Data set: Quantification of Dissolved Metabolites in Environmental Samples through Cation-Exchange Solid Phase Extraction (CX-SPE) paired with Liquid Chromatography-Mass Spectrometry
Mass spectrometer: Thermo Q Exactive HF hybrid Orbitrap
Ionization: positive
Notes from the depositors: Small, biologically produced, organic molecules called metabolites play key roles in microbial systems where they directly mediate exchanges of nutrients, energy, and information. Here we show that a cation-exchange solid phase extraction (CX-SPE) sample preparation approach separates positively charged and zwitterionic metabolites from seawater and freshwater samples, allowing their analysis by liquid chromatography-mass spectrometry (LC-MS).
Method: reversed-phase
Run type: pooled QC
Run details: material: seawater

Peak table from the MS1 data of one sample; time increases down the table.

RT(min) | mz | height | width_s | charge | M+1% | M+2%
17.97 | 170.129 | 2.7e5 | 2 | - | - | -
17.97 | 236.187 | 2.6e5 | 1 | - | - | -
17.97 | 158.129 | 2.5e5 | 1 | - | - | -
17.97 | 261.182 | 2.5e5 | 1 | - | - | -
17.97 | 221.151 | 2.5e5 | 2 | - | - | -
17.97 | 112.076 | 2.4e5 | 2 | - | - | -
17.97 | 166.109 | 2.3e5 | 1 | - | - | -
17.97 | 210.171 | 2.3e5 | 1 | - | - | -
17.97 | 184.108 | 2.3e5 | 2 | - | - | -
17.97 | 207.124 | 2.3e5 | 2 | - | - | -
17.97 | 209.140 | 2.2e5 | 2 | - | - | -
17.97 | 223.155 | 2.2e5 | 1 | - | - | -
17.97 | 262.178 | 2.2e5 | 1 | - | - | -
17.97 | 237.182 | 2.1e5 | 1 | - | - | -
17.97 | 194.165 | 2.1e5 | 1 | - | - | -
17.97 | 238.166 | 2.0e5 | 1 | - | - | -
17.97 | 225.171 | 1.9e5 | 1 | - | - | -
17.97 | 224.114 | 1.9e5 | 2 | - | - | -
17.97 | 196.144 | 1.9e5 | 1 | - | - | -
17.97 | 262.203 | 1.9e5 | 1 | - | - | -
17.97 | 302.209 | 1.8e5 | 1 | - | - | -
17.97 | 169.134 | 1.8e5 | 1 | - | - | -
17.97 | 208.181 | 1.7e5 | 1 | - | - | -
17.97 | 274.177 | 1.6e5 | 1 | - | - | -
17.97 | 289.213 | 1.6e5 | 1 | - | - | -
17.97 | 258.146 | 1.6e5 | 2 | - | - | -
17.97 | 250.166 | 1.6e5 | 1 | - | - | -
17.97 | 250.203 | 1.6e5 | 1 | - | - | -
17.97 | 172.108 | 1.4e5 | 2 | - | - | -
17.97 | 223.119 | 1.4e5 | 2 | - | - | -
17.97 | 199.119 | 1.4e5 | 2 | - | - | -
17.97 | 263.162 | 1.4e5 | 1 | - | - | -
17.97 | 240.182 | 1.4e5 | 1 | - | - | -
17.97 | 211.155 | 1.3e5 | 1 | - | - | -
17.97 | 210.099 | 1.3e5 | 2 | - | - | -
17.97 | 235.192 | 1.3e5 | 1 | - | - | -
17.97 | 244.156 | 1.2e5 | 1 | - | - | -
17.97 | 196.181 | 1.2e5 | 1 | - | - | -
17.97 | 265.177 | 1.1e5 | 1 | - | - | -
17.97 | 216.124 | 2.5e5 | 2 | - | - | -
17.97 | 224.187 | 2.5e5 | 1 | - | - | -
17.97 | 263.198 | 2.3e5 | 1 | - | - | -
17.97 | 197.176 | 2.1e5 | 2 | - | - | -
17.97 | 288.193 | 1.8e5 | 1 | - | - | -
17.97 | 170.165 | 1.6e5 | 1 | - | - | -
17.97 | 171.160 | 1.5e5 | 2 | - | - | -
17.97 | 176.118 | 1.5e5 | 2 | - | - | -
17.97 | 265.214 | 1.5e5 | 1 | - | - | -
17.97 | 275.198 | 1.4e5 | 2 | - | - | -
17.97 | 223.167 | 1.4e5 | 1 | - | - | -
17.97 | 225.135 | 1.3e5 | 1 | - | - | -
17.97 | 291.193 | 1.1e5 | 2 | - | - | -
17.97 | 256.131 | 1.0e5 | 2 | - | - | -
17.98 | 222.098 | 2.8e5 | 2 | - | - | -
17.98 | 192.088 | 1.7e5 | 2 | - | - | -
17.98 | 221.140 | 1.5e5 | 2 | - | - | -
17.99 | 165.983 | 5.9e5 | 2 | - | - | -
17.99 | 173.082 | 3.9e5 | 2 | - | - | -
17.99 | 138.995 | 2.9e5 | 2 | - | - | -
